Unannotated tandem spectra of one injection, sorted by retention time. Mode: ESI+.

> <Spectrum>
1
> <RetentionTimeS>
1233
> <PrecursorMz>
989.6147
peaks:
(987.603,26);(989.613,999)

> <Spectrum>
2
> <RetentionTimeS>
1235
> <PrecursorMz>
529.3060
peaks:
(199.026,13);(249.124,8);(353.271,105);(354.277,27);
(527.288,10);(529.306,999)

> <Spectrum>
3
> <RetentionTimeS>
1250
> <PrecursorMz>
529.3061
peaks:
(273.067,14);(291.076,13);(353.270,102);(354.274,21);
(527.307,14);(529.305,999)

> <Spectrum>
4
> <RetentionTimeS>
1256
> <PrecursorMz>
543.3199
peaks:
(117.093,27);(541.354,79);(543.322,999)

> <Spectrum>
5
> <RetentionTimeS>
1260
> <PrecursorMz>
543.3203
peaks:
(497.316,33);(541.343,51);(543.321,999)

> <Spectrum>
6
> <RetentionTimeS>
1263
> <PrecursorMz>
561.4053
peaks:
(561.404,999)

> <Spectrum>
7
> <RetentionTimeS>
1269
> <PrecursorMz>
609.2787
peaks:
(551.290,46);(609.280,999)

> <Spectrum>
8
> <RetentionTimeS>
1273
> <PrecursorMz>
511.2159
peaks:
(469.334,46);(509.327,19);(511.216,999)

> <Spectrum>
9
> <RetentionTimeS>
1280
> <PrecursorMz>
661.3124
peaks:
(184.075,9);(455.147,12);(661.311,999)

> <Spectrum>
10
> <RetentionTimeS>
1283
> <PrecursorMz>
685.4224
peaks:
(639.327,203);(640.327,55);(641.335,27);(683.423,27);
(685.421,999)

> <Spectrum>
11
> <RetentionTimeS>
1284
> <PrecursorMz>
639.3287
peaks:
(157.123,119);(232.131,88);(369.188,254);(549.225,127);
(552.243,687);(553.252,280);(567.232,110);(579.228,288);
(580.236,122);(583.257,112);(595.258,127);(611.333,314);
(612.330,113);(621.246,171);(622.251,92);(637.270,166);
(639.325,999)

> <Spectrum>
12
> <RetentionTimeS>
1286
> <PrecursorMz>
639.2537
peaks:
(369.190,44);(549.220,27);(552.243,151);(553.249,61);
(569.340,27);(579.229,83);(580.236,41);(611.328,43);
(621.253,50);(637.275,38);(637.450,56);(639.253,999)

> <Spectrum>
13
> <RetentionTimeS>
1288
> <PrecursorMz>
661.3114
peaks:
(659.452,85);(661.313,999)

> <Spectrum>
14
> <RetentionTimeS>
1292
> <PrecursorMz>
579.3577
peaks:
(577.401,44);(579.358,999)

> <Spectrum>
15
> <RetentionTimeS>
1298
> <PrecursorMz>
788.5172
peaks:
(184.076,999);(185.079,87);(504.350,20);(605.558,22);
(786.598,59);(788.515,444)

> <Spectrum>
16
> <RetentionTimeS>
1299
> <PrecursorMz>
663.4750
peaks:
(661.457,285);(663.472,999)

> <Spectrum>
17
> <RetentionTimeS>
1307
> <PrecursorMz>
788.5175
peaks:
(184.076,999);(185.079,71);(504.348,28);(605.552,31);
(786.608,78);(788.516,474)

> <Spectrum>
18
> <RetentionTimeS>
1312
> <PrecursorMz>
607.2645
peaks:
(331.229,45);(549.275,80);(591.269,46);(605.426,129);
(607.263,999)

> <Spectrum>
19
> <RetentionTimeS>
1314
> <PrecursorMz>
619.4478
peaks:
(618.422,35);(619.448,999)

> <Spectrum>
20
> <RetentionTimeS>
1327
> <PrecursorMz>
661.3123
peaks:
(184.073,67);(661.315,999)

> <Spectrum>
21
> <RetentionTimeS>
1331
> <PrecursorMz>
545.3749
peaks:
(193.120,28);(545.374,999)

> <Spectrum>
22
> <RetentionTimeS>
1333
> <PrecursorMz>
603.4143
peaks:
(289.182,32);(601.455,38);(603.416,999)

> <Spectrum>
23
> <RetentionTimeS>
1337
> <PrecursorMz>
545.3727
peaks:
(545.373,999)

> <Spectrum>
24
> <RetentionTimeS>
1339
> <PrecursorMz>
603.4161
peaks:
(601.438,34);(603.415,999)

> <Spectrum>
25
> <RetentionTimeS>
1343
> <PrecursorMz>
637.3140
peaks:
(337.030,17);(393.092,51);(525.188,132);(526.190,25);
(581.250,999);(582.255,305);(583.258,32);(637.313,740)

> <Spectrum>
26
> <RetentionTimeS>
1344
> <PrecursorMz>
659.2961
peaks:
(117.092,8);(637.312,6);(659.296,999)

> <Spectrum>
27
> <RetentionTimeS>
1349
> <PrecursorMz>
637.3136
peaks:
(337.031,21);(393.092,51);(525.188,137);(526.190,32);
(581.250,999);(582.254,295);(583.257,40);(637.314,779)

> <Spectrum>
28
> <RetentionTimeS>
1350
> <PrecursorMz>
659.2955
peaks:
(117.092,6);(657.301,7);(659.296,999)

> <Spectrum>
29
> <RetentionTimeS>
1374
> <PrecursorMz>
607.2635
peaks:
(531.248,8);(547.242,76);(548.245,55);(549.254,19);
(591.268,33);(592.279,6);(605.423,31);(607.263,999)

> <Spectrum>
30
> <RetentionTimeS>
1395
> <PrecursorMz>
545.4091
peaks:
(543.357,13);(545.406,999)

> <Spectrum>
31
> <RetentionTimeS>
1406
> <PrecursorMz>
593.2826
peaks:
(533.260,15);(591.270,117);(591.381,24);(591.438,13);
(593.284,999)

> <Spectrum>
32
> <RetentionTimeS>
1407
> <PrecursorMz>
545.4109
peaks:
(543.340,10);(545.407,999)

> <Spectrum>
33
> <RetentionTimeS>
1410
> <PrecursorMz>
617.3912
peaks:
(254.141,55);(539.250,573);(540.251,557);(541.253,80);
(617.392,999)

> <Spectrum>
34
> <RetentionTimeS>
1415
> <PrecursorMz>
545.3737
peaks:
(545.375,999)

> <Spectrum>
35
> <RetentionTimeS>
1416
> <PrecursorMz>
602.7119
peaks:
(601.410,113);(602.712,975);(603.048,999)

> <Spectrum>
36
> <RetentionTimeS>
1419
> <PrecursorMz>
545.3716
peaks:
(543.367,17);(545.374,999)

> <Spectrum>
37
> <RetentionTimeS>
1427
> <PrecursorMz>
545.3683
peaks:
(543.355,17);(545.374,999)

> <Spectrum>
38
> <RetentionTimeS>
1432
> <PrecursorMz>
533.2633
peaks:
(515.252,205);(516.251,53);(531.394,383);(533.263,999)

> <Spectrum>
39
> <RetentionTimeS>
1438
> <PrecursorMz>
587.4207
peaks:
(175.132,41);(587.420,999)

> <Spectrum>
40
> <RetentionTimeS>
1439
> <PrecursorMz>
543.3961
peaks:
(101.060,13);(543.394,999)

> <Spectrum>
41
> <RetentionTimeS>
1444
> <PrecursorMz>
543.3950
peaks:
(101.061,12);(543.394,999)

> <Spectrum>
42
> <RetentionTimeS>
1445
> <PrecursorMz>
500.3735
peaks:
(117.092,96);(175.134,77);(500.370,999)

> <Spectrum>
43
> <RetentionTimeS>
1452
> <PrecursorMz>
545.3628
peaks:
(543.389,999)

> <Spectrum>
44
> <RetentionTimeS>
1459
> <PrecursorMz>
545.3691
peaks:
(543.394,14);(545.374,999)

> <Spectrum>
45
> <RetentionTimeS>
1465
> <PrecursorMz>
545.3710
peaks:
(543.398,17);(545.373,999)

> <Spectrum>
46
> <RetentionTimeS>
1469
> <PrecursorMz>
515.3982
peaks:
(172.117,49);(447.301,88);(515.400,999)

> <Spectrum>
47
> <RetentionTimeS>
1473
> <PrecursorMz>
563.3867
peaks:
(561.374,51);(563.383,999)

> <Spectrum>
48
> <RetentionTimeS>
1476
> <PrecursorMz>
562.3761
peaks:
(561.374,383);(561.397,360);(562.375,999)

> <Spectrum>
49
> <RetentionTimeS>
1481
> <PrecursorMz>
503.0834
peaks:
(116.054,316);(172.119,999);(173.123,93);(501.307,95);
(501.344,147);(501.381,741)

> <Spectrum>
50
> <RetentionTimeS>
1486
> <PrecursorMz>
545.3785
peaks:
(545.373,999)

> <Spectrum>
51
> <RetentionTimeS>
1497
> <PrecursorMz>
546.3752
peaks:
(545.374,999);(546.378,295)

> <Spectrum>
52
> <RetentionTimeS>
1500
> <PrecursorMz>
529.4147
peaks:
(117.092,73);(529.414,999)

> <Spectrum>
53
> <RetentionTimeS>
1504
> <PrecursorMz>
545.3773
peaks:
(545.374,999)

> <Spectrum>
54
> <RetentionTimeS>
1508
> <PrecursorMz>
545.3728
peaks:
(545.373,999)

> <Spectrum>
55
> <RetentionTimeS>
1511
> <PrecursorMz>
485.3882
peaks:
(485.312,293);(485.389,999)

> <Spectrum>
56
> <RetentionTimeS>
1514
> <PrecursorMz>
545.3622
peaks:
(545.374,999)

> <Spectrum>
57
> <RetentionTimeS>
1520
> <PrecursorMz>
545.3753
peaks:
(543.359,13);(545.373,999)

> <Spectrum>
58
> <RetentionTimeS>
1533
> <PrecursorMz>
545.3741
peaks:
(543.357,13);(545.374,999)

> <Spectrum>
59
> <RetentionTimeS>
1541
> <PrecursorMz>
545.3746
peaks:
(543.360,22);(545.373,999)

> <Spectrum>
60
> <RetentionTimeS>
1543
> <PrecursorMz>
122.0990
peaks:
(106.067,126);(107.074,90);(120.081,43);(122.098,999)

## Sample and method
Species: Desmonostoc sp.
Mass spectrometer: impact
This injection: strain: Cc2 (strain 142); fraction: BA5
Title: Fractionation of strain 142 and 5
Repository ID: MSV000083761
